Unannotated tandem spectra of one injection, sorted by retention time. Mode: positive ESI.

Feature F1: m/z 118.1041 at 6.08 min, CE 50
58.0650[47] 59.0728[100] 118.1080[4]

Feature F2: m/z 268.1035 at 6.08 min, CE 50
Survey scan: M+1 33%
108.0056[17] 109.0588[12] 136.0618[100]
221.7852[12]

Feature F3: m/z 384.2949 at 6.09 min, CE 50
59.0492[100] 62.9459[73] 92.3504[78]
92.6837[75] 321.0583[78]

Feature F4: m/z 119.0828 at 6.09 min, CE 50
58.0650[34] 59.0685[42] 59.0729[72]
60.0762[100]

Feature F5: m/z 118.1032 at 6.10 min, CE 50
58.0650[44] 59.0728[100]

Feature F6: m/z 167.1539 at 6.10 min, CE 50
41.5266[29] 84.9596[45] 125.3114[29]
167.1542[100]

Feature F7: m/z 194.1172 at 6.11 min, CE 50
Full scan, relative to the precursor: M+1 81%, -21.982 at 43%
58.0651[25] 107.0498[22] 135.0441[100]
148.0563[7] 194.1167[57]

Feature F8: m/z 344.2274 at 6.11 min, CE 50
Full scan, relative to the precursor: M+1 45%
126.0317[81] 166.9733[84] 193.5464[100]

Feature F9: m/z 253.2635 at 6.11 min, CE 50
53.3585[22] 58.6583[25] 60.2221[22]
68.6191[23] 78.7746[21] 111.5874[25]
115.8375[21] 253.2651[100]

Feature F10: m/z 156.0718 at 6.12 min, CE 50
60.0565[100] 63.0173[63] 74.0963[6]
77.0274[5] 78.0673[8] 91.0397[8]
107.0653[13] 109.0631[56] 112.0524[6]
138.0486[27]

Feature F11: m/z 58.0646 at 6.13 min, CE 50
42.0338[4] 43.0178[100]

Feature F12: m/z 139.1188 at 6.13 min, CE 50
92.1102[100] 98.0968[9] 111.0919[16]
121.0401[16]

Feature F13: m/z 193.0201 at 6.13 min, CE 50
52.3116[18] 61.6512[18] 114.8401[17]
193.0202[100]

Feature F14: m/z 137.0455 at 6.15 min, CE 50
52.2920[9] 69.8422[9] 70.1127[11]
92.3589[9] 103.9002[12] 137.0455[100]

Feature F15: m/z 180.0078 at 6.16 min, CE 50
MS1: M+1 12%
52.9307[14] 119.9912[36] 120.9949[41]
180.0077[100]

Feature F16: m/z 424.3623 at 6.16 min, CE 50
52.0958[95] 52.4340[85] 164.7225[83]
226.7812[100]

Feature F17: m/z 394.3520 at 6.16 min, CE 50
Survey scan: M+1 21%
89.0601[100] 93.7223[59] 150.5376[57]
190.7939[57] 195.6656[54] 210.9849[57]

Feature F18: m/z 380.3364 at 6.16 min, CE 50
75.8850[96] 89.0596[88] 96.9542[87]
106.1664[88] 117.2533[90] 138.2409[93]
249.5694[100]

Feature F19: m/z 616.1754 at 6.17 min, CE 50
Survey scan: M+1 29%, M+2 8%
146.1422[8] 184.8336[8] 383.1991[8]
482.1128[14] 483.1264[20] 496.1363[7]
497.1404[61] 498.1489[97] 557.1643[87]
616.1755[100]

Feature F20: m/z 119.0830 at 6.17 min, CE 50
58.0650[34] 59.0685[37] 59.0729[74]
60.0762[100]

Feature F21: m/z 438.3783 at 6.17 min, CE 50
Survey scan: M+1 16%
89.0598[96] 140.8935[100] 196.7644[96]
311.1370[90]

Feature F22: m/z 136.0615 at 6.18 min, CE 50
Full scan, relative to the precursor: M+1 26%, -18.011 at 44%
44.7470[8] 49.0998[9] 57.2680[9]
64.0330[8] 76.7460[8] 119.0353[14]
136.0613[100]

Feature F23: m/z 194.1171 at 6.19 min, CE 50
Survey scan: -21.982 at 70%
58.0653[33] 107.0493[28] 135.0440[100]
194.1174[71]

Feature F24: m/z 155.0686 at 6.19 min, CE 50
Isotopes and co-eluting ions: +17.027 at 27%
59.0532[90] 60.0567[100] 62.0140[80]
63.0173[89]

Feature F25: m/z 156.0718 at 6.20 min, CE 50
60.0565[100] 63.0173[64] 77.0276[6]
78.0673[3] 91.0396[9] 107.0652[13]
109.0632[50] 138.0485[32] 156.0722[5]

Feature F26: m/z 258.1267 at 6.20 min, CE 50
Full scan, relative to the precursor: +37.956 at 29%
52.8378[22] 74.0961[34] 74.5778[22]
83.7990[28] 94.3539[22] 100.5172[24]
121.4860[25] 126.0246[64] 141.0480[100]
146.3147[23]

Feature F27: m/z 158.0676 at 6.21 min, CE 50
40.6415[34] 58.3260[34] 60.0565[100]
65.0131[62] 111.0586[36]

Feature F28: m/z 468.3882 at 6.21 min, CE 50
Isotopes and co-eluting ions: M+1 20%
56.2331[95] 127.4166[100] 255.1658[83]
263.4953[91]

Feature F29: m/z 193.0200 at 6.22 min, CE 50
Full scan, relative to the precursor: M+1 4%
73.0283[12] 113.0476[9] 119.9911[20]
120.9993[9] 126.1196[12] 193.0202[100]

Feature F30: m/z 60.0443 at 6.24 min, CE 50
42.0338[2] 43.0178[39] 43.0290[18]
60.0443[100]

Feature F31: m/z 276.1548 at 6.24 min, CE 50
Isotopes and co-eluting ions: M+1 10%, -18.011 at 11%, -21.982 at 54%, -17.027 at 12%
60.0809[100] 66.2959[43] 87.6542[42]
128.0348[59] 139.6141[41]

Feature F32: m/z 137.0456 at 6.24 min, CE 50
53.4405[7] 58.0746[7] 61.7837[7]
79.4739[8] 110.0356[9] 126.3684[7]
137.0456[100]

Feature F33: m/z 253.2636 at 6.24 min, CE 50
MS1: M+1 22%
94.1983[20] 148.6971[22] 153.3275[20]
213.8280[20] 235.1542[21] 253.2631[100]

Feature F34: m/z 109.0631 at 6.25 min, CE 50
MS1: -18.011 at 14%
59.9972[9] 60.0564[51] 63.0173[100]

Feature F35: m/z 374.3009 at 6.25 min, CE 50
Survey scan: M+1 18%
52.3157[84] 53.9176[82] 55.4611[90]
95.6972[100] 323.2205[98]

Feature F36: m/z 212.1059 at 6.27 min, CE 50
58.0651[100] 168.0685[82]

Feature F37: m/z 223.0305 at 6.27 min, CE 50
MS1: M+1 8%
51.0736[22] 119.9920[28] 121.9539[23]
163.0099[95] 223.0310[100]

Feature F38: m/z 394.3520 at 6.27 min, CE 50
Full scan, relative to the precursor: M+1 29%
90.6305[83] 106.1085[74] 112.7552[96]
219.0052[75] 240.3667[100]

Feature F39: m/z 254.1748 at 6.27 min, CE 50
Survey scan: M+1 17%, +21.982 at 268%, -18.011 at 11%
83.7276[16] 103.5248[14] 176.0072[15]
195.0208[17] 254.1743[100]

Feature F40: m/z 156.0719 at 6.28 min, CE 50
60.0565[100] 63.0173[61] 77.0273[8]
78.0672[5] 89.0549[3] 91.0396[9]
107.0652[12] 109.0632[48] 138.0483[26]
156.0721[7]

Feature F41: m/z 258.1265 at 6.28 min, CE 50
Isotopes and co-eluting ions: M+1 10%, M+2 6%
75.3253[20] 76.5165[19] 96.1662[20]
126.0253[54] 141.0481[100] 157.0431[26]

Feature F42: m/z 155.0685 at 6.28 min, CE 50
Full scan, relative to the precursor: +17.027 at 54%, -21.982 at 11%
59.0531[100] 59.0595[74] 60.0567[62]
63.0172[91]

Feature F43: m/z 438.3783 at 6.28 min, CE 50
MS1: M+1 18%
51.0493[83] 51.2999[97] 53.1389[86]
59.6820[100] 144.5751[85] 154.7038[91]
175.7229[84] 274.5561[87]

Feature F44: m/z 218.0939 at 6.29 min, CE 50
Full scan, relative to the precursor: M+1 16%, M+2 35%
85.0282[22] 133.9222[18] 154.1224[24]
170.9193[15] 198.2328[15] 218.0938[100]

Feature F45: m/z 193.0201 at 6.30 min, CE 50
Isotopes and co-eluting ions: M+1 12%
118.9923[17] 119.9916[34] 157.8413[19]
189.9964[17] 193.0205[100]

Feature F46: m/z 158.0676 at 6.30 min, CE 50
50.0316[44] 60.0566[100] 111.0589[56]
128.9785[39]

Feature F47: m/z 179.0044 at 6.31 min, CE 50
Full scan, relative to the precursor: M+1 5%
104.9677[24] 119.9913[81] 136.9939[6]
138.0758[4] 143.1210[4] 150.0949[4]
179.0046[100]

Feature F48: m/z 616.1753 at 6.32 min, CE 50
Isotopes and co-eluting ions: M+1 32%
140.0922[5] 436.3783[5] 482.1184[8]
483.1252[9] 493.8133[5] 497.1412[32]
498.1502[68] 557.1620[71] 616.1749[100]

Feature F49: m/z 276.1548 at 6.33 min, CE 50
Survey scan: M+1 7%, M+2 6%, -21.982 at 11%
60.0807[100] 77.1072[39] 94.0345[44]
110.0238[66] 128.0346[88]

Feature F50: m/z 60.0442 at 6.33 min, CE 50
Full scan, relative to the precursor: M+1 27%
42.0337[2] 43.0178[35] 43.0290[7]
60.0443[100]

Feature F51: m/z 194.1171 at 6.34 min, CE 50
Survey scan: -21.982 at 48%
45.0334[100] 89.0597[37] 167.2063[15]
169.9224[11]

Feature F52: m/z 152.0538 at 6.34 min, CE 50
56.0496[100] 57.0695[41] 63.0063[64]
94.0213[38] 137.0947[60] 150.0149[43]

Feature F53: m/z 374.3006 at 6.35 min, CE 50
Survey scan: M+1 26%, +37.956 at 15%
60.5171[96] 94.7174[92] 107.3183[100]
108.7587[81] 124.9898[88]

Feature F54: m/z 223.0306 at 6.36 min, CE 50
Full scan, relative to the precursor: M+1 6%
119.9917[24] 163.0098[100] 191.0045[16]
223.0308[89]

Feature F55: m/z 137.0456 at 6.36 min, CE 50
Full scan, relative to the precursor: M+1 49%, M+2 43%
70.0556[7] 110.0354[9] 122.0781[8]
137.0457[100]

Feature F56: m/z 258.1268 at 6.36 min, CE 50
57.8434[73] 61.0769[81] 73.7467[100]
92.6140[76] 126.0249[73] 137.3244[80]
235.2704[79]

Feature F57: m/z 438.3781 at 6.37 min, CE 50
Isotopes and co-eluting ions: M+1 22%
58.0857[87] 89.0598[100] 284.2874[79]
323.6833[88]

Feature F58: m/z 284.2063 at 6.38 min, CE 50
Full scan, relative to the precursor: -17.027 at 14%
51.9685[91] 61.0598[79] 72.4688[96]
99.3661[81] 101.1614[85] 110.6765[100]
124.8628[79] 246.4769[87]

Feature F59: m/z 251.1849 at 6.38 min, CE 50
59.0491[72] 70.0651[52] 88.0306[33]
152.0375[100] 176.9620[31] 178.9385[33]
179.0487[41] 189.9019[35] 205.0640[33]
223.0744[84]

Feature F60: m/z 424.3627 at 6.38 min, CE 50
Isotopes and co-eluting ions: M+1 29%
53.4601[85] 54.6998[100] 70.3718[93]
102.2201[87] 167.9661[89] 182.1380[82]
287.1826[86]

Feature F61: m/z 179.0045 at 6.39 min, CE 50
44.5338[17] 112.1723[18] 119.9917[57]
126.0913[17] 153.4314[17] 179.0050[100]

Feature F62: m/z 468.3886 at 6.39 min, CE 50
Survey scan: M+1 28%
79.0077[77] 174.8003[80] 299.8773[75]
319.0380[100]

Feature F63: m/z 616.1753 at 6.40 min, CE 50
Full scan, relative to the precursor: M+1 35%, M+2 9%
247.0889[8] 387.9471[8] 401.7226[8]
482.1199[11] 483.1255[13] 497.1405[51]
498.1474[75] 557.1626[72] 616.1747[100]

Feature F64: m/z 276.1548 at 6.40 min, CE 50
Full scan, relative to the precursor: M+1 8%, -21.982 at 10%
60.0808[100] 96.0442[64] 99.0045[63]
112.8718[60] 128.0340[73] 199.0718[90]
272.1530[61]

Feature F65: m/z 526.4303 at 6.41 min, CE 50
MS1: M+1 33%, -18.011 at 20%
62.0017[80] 68.6527[89] 71.3075[100]
105.7460[88]

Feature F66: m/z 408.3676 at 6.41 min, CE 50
54.2459[92] 70.6101[98] 74.5332[100]
81.3881[80] 285.5951[99]

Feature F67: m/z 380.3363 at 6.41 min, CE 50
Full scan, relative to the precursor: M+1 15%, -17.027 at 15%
53.4160[77] 55.5347[100] 86.0195[81]

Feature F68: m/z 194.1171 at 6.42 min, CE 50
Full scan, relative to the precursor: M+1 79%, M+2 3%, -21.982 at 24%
58.0651[29] 107.0490[28] 135.0441[100]
194.1168[54]

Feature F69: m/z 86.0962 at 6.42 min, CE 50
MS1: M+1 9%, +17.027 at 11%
44.0494[46] 86.0965[100]

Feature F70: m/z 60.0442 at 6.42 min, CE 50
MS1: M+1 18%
42.0337[2] 43.0178[34] 45.0572[1]
60.0443[100]

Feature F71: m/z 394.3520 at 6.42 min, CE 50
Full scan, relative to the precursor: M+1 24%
50.0170[73] 51.5783[95] 56.7185[100]
70.8591[94] 159.0812[95]

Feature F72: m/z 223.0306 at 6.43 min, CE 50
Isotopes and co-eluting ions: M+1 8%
61.0286[10] 119.9910[23] 163.0097[98]
191.0044[25] 223.0309[100]

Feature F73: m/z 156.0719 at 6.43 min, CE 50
52.9287[28] 60.0565[100] 63.0174[73]
109.0634[33]

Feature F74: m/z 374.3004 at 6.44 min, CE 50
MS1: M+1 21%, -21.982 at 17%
56.4244[78] 60.2054[87] 75.5133[71]
77.4519[77] 94.6235[98] 101.1611[77]
147.2076[92] 162.1180[100]

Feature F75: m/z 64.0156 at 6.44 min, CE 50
40.3389[84] 41.3993[85] 45.9212[100]
56.2286[84] 58.1628[91]

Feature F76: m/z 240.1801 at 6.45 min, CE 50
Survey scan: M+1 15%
58.0650[100] 180.0815[100] 201.8144[84]
209.8855[80] 218.8535[83]

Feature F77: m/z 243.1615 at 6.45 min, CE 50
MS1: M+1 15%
58.0651[13] 59.0683[11] 178.0902[13]
205.9243[12] 243.1594[100]

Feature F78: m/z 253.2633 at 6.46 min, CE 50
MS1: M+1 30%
105.8727[17] 109.0301[18] 184.8115[16]
253.2636[100]

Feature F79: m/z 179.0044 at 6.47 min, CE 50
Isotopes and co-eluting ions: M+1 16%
52.6653[28] 74.2029[30] 98.8462[31]
179.0046[100]

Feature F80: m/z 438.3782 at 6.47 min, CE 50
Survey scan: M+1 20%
57.0673[83] 163.3156[79] 194.0217[99]
265.7388[100]

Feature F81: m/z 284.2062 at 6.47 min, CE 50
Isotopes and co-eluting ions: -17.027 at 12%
54.0332[93] 63.7301[100] 67.0646[85]
73.9160[81] 94.4440[89] 193.5728[85]

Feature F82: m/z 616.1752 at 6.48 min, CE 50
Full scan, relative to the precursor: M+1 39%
95.8972[8] 284.2077[8] 312.7075[9]
482.1180[11] 483.1251[21] 497.1416[62]
498.1487[90] 557.1631[84] 616.1757[100]

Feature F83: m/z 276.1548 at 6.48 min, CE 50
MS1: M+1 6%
60.0808[69] 96.0449[78] 110.0235[88]
128.0344[100] 233.2878[64] 241.0273[49]

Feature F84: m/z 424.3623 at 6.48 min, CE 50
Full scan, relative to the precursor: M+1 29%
78.9419[68] 89.0597[100] 91.0799[71]
263.1932[75] 327.0604[80]

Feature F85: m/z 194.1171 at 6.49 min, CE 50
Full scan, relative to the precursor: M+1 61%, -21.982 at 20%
58.0651[26] 107.0493[20] 135.0439[100]
194.1167[56]

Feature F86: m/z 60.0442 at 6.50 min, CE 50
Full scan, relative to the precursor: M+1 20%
42.0337[2] 43.0178[38] 60.0443[100]

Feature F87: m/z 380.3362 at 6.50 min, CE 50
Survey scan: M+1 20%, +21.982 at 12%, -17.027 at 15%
50.5356[81] 54.0781[100] 72.9782[89]
86.4084[94] 159.4226[90] 199.3838[92]

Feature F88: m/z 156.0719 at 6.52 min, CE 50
45.9346[41] 60.0566[100] 63.0173[45]
111.0921[65] 113.1071[69]

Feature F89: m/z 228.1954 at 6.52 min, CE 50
50.3285[87] 63.6905[74] 67.0542[100]
88.4399[84] 191.5017[94] 196.3074[80]

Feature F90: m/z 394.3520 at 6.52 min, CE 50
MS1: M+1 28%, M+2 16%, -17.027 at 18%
75.1453[79] 112.5069[80] 200.1950[100]
232.3538[95] 351.6283[97]

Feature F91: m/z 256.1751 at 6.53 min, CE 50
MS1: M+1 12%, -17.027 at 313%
94.5099[100]

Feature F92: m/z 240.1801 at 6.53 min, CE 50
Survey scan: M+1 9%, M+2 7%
58.0652[100] 59.2390[63] 120.8285[71]
156.6033[61]

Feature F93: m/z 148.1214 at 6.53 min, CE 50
60.0807[43] 88.0472[39] 89.0488[67]
95.0583[23] 148.1224[100]

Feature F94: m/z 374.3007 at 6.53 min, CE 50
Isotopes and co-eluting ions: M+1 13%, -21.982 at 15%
72.0452[73] 78.0866[100] 232.0805[84]
277.0532[83]

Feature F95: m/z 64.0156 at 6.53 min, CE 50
48.3722[100]

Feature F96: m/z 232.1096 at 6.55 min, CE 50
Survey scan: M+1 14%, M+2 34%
52.7383[8] 67.6582[9] 90.3890[8]
120.6259[8] 165.4861[9] 206.6222[11]
232.1095[100]

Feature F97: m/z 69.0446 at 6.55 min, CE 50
43.2852[11] 51.2421[11] 54.3437[11]
54.3566[11] 55.4712[11] 63.2550[12]
69.0447[100]

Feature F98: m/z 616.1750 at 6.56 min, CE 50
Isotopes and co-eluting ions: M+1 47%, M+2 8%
67.0077[7] 169.1275[7] 483.1295[10]
497.1407[52] 498.1504[72] 557.1622[76]
616.1761[100]

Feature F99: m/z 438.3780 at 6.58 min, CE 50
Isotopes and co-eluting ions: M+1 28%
89.0598[63] 133.0859[100] 289.2841[67]
379.0047[78]

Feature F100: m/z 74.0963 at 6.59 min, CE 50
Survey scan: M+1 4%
46.0650[10] 74.0963[100]

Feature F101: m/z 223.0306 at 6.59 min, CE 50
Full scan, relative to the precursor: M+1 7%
83.9888[15] 119.9914[27] 163.0096[100]
191.0060[20] 223.0300[93]

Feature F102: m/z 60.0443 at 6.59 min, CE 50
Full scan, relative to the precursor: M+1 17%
42.0337[3] 43.0178[37] 60.0443[100]

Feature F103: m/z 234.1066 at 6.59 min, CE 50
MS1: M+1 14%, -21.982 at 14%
61.8866[12] 162.0005[11] 198.5913[12]
234.1065[100]

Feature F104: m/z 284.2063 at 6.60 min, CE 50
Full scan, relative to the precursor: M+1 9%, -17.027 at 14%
61.7027[86] 70.4080[88] 72.6916[83]
85.9309[87] 103.2054[96] 120.1125[88]
144.4312[100] 149.3624[96]

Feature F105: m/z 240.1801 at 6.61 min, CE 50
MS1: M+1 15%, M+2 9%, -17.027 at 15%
58.0652[100] 94.0065[58] 94.0697[60]
141.0478[70]

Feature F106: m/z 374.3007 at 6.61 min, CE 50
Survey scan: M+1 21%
82.0525[81] 85.9051[91] 120.9674[84]
178.0199[83] 208.9624[100] 232.7569[82]

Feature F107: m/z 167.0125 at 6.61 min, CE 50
43.5848[67] 79.4283[68] 84.9599[100]
90.2406[75] 94.1783[79]

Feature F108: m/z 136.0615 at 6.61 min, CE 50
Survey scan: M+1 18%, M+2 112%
83.3000[8] 90.8955[8] 136.0616[100]

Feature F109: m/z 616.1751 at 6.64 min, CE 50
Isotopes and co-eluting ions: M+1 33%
99.0494[8] 110.0896[8] 483.1282[13]
497.1439[55] 498.1479[89] 557.1649[69]
616.1749[100]

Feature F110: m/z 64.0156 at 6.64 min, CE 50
42.4199[81] 45.4346[90] 46.8380[85]
49.3713[84] 49.6928[92] 49.9875[87]
52.1348[84] 53.7059[100] 57.9693[82]
60.3296[83]

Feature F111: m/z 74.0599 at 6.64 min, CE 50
46.0650[100] 74.0602[11]

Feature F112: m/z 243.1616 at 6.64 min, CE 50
58.0650[19] 59.0684[14] 80.8531[10]
125.5166[9] 205.3437[10] 227.5181[12]
243.1605[100]

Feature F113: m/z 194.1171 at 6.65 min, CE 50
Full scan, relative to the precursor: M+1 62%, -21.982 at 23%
58.0652[31] 61.9988[5] 107.0493[18]
135.0441[100] 194.1175[52]

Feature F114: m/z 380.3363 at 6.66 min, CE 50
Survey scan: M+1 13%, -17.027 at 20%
76.6894[94] 117.6146[87] 174.9132[97]
227.7834[91] 241.5294[96] 251.5425[100]
273.1538[91]

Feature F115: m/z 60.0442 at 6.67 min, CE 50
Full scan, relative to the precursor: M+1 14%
42.0337[1] 43.0178[37] 60.0443[100]

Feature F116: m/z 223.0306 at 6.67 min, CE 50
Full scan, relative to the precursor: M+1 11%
72.0797[45] 77.8017[47] 163.0108[54]
223.0310[100]

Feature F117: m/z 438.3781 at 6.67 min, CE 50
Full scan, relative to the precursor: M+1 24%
61.9969[47] 80.8985[41] 87.9933[46]
89.0597[100] 122.9559[43] 137.9042[44]
291.2261[59]

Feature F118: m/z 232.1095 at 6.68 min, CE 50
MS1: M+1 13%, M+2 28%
93.9306[6] 94.6782[6] 223.4820[6]
232.1095[100]

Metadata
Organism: Homo sapiens (uninfected)
MS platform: Thermo Orbitrap Exploris 240
Sample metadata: material: red blood cells; time: 8 h; health: uninfected; dose: 41 µM; chromatography: HILIC; Atlantis Premier BEH Z-HILIC (100 x 2.1mm, 1.7um)
Study: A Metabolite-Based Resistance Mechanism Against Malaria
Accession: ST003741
